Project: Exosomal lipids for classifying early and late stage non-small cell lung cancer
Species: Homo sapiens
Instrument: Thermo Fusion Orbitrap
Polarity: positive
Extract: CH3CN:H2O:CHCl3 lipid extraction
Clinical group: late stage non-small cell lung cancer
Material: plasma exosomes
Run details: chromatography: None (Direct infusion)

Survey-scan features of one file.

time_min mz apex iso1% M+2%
6.84 348.238 1.1e5 - -
6.84 301.165 1.1e5 - -
6.84 297.206 1.1e5 - -
6.84 724.718 1.1e5 - -
6.84 666.640 1.0e5 - -
6.84 533.457 1.0e5 - -
6.84 295.227 1.0e5 - -
6.84 203.143 1.0e5 - -
6.84 343.295 1.0e5 - -
6.84 388.342 9.9e4 - -
6.84 207.102 9.8e4 - -
6.84 233.154 9.8e4 - -
6.84 638.608 9.7e4 - -
6.84 384.223 9.7e4 - -
6.84 207.138 9.7e4 - -
6.84 286.201 9.4e4 - -
6.84 271.118 9.3e4 - -
6.84 309.206 8.8e4 - -
6.84 237.185 8.8e4 - -
6.84 283.154 8.8e4 - -
6.84 284.331 8.7e4 - -
6.84 199.133 8.6e4 - -
6.84 279.195 8.5e4 - -
6.84 195.138 8.4e4 - -
6.84 551.444 8.4e4 - -
6.84 594.161 8.3e4 - -
6.84 236.177 8.2e4 - -
6.84 359.256 8.1e4 - -
6.84 293.211 8.1e4 - -
6.84 360.238 8.0e4 - -
6.84 509.376 8.0e4 - -
6.84 432.360 7.8e4 - -
6.84 239.091 7.8e4 - -
6.84 180.138 7.8e4 - -
6.84 640.624 7.7e4 - -
6.84 323.222 7.6e4 - -
6.84 263.164 7.6e4 - -
6.84 332.316 7.6e4 - -
6.84 503.410 7.4e4 - -
6.84 236.113 7.4e4 - -
6.84 181.122 7.3e4 - -
6.84 223.169 7.0e4 - -
6.84 562.343 7.0e4 - -
6.84 476.395 6.8e4 - -
6.84 309.242 6.8e4 - -
6.84 244.154 6.7e4 - -
6.93 202.078 5.1e6 17 -
6.93 203.086 1.4e6 18 -
7.40 202.078 5.6e5 - -
7.40 203.085 1.4e5 - -
7.99 678.479 3.5e6 36 -
7.99 722.505 2.8e6 37 5
7.99 766.531 1.8e6 39 7
7.99 384.217 6.0e5 - -
7.99 638.520 5.8e5 30 -
7.99 682.547 4.9e5 43 -
7.99 402.228 4.5e5 - -
7.99 726.573 4.1e5 38 -
7.99 436.309 4.0e5 36 -
7.99 458.322 3.7e5 46 -
7.99 414.296 3.2e5 - -
7.99 665.272 3.2e5 - -
7.99 594.161 2.9e5 137 -
7.99 770.599 2.4e5 - -
7.99 386.186 2.1e5 - -
7.99 679.438 2.1e5 - -
7.99 683.283 1.9e5 - -
7.99 898.610 1.4e5 - -
7.99 441.321 1.2e5 - -
8.08 590.426 4.0e6 31 4
8.08 634.453 4.0e6 34 4
8.08 546.400 3.7e6 31 3
8.08 502.374 3.0e6 26 -
8.08 458.348 2.0e6 24 -
8.08 353.136 1.6e6 19 -
8.08 810.557 7.7e5 42 -
8.08 414.321 7.2e5 21 -
8.08 874.786 7.0e5 - -
8.08 419.316 5.4e5 23 -
8.08 427.378 4.1e5 - -
8.08 444.405 3.5e5 23 -
8.08 854.584 3.4e5 47 -
8.08 449.360 3.1e5 - -
8.08 399.251 3.0e5 - -
8.08 441.298 2.8e5 33 -
8.08 604.442 2.7e5 - -
8.08 902.816 2.5e5 - -
8.08 560.416 2.4e5 - -
8.08 480.335 2.3e5 - -
8.08 556.442 2.2e5 - -
8.08 512.416 2.1e5 - -
8.08 618.421 2.1e5 - -
8.08 692.495 2.1e5 - -
8.08 574.395 2.0e5 - -
8.08 516.390 2.0e5 - -
8.08 635.412 2.0e5 - -
8.08 402.181 2.0e5 - -
8.08 371.147 1.9e5 - -
8.08 662.448 1.9e5 - -
8.08 468.390 1.9e5 - -
8.08 530.369 1.8e5 - -
8.08 723.464 1.8e5 - -
8.08 591.385 1.8e5 - -
8.08 550.468 1.7e5 - -
8.08 486.343 1.6e5 - -
8.08 648.432 1.6e5 - -
8.08 604.406 1.5e5 - -
8.08 736.521 1.5e5 - -
8.08 348.181 1.5e5 - -
8.08 418.222 1.5e5 - -
8.08 560.379 1.5e5 - -
8.08 706.474 1.4e5 - -
8.08 692.458 1.4e5 - -
8.08 547.359 1.4e5 - -
8.08 472.363 1.4e5 - -
8.08 595.497 1.3e5 - -
8.08 902.395 1.3e5 - -
8.08 516.353 1.2e5 - -
8.08 814.625 1.2e5 - -
8.08 442.316 1.2e5 - -
8.08 750.500 1.2e5 - -
8.08 503.333 1.1e5 - -
8.08 404.178 1.1e5 - -
8.08 528.499 1.1e5 - -
8.08 370.295 1.0e5 - -
8.08 397.295 1.0e5 - -
8.08 496.421 9.3e4 - -
8.08 540.447 8.9e4 - -
8.08 379.238 7.5e4 - -
8.08 369.110 7.2e4 - -
8.08 524.361 7.1e4 - -
8.08 732.547 6.9e4 - -
8.08 424.363 6.7e4 - -
8.26 368.425 1.4e6 25 -
8.26 340.394 1.9e5 - -
8.26 343.295 7.2e4 - -
8.35 270.978 1.4e5 - -
8.35 579.518 1.4e5 - -
8.35 666.640 1.1e5 - -
8.35 638.608 9.1e4 - -
8.44 900.801 3.2e5 - -
8.44 850.786 1.8e5 - -
8.44 236.177 9.3e4 - -
8.53 599.444 8.5e4 - -
8.53 681.420 8.0e4 - -
8.53 415.254 7.1e4 - -
9.07 900.801 3.2e5 - -
9.16 173.450 1.3e5 - -
9.61 874.786 7.6e5 - -
